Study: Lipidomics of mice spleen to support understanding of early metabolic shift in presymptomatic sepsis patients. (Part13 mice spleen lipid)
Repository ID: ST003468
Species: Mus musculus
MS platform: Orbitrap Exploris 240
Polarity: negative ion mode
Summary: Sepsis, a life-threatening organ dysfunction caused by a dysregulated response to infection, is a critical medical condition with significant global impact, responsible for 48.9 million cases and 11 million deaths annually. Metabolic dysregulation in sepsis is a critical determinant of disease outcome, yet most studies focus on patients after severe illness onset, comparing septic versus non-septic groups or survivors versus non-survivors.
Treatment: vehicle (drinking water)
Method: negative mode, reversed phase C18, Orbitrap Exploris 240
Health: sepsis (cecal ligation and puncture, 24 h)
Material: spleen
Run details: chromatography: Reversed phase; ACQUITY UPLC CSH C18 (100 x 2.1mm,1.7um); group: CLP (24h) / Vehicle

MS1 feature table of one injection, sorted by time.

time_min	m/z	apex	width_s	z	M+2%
4.11	808.036	1.4e6	5	1	106
4.11	297.047	7.0e5	11	-	-
4.11	510.197	4.9e5	4	1	56
4.11	546.174	4.7e5	4	1	104
4.11	461.116	3.6e5	5	1	22
4.11	803.142	2.8e5	7	1	-
4.11	445.085	2.4e5	11	-	-
4.11	604.461	1.8e5	5	1	-
4.12	828.094	1.3e6	5	1	50
4.12	431.032	1.0e6	4	1	24
4.12	521.082	6.4e5	5	1	28
4.12	593.122	4.2e5	4	1	-
4.12	823.060	3.1e5	6	1	-
4.12	669.118	2.1e5	4	-	-
4.12	670.120	1.7e5	5	-	-
4.13	816.075	2.1e5	7	1	-
4.14	745.118	8.3e5	4	1	56
4.14	859.111	3.2e5	5	1	57
4.14	655.068	2.8e5	4	1	44
4.15	768.109	6.6e5	4	1	42
4.15	762.072	3.8e5	5	1	-
4.15	711.161	3.7e5	4	1	48
4.15	834.004	2.7e5	3	1	69
4.15	667.194	2.5e5	4	1	31
4.15	781.093	2.2e5	4	1	93
4.15	844.036	2.1e5	5	1	62
4.15	772.134	1.9e5	4	1	84
4.15	815.081	1.8e5	4	-	-
4.15	754.078	1.8e5	11	-	-
4.15	753.208	1.7e5	5	1	43
4.15	837.004	1.6e5	3	1	-
4.16	752.047	1.2e6	4	1	15
4.16	738.022	8.2e5	5	1	100
4.16	742.018	5.0e5	5	1	16
4.16	1292.263	3.5e5	3	1	60
4.16	1290.264	2.9e5	4	1	-
4.16	771.057	2.3e5	4	1	65
4.16	798.033	2.0e5	5	1	101
4.16	756.080	1.9e5	5	1	-
4.16	521.103	1.8e5	4	1	-
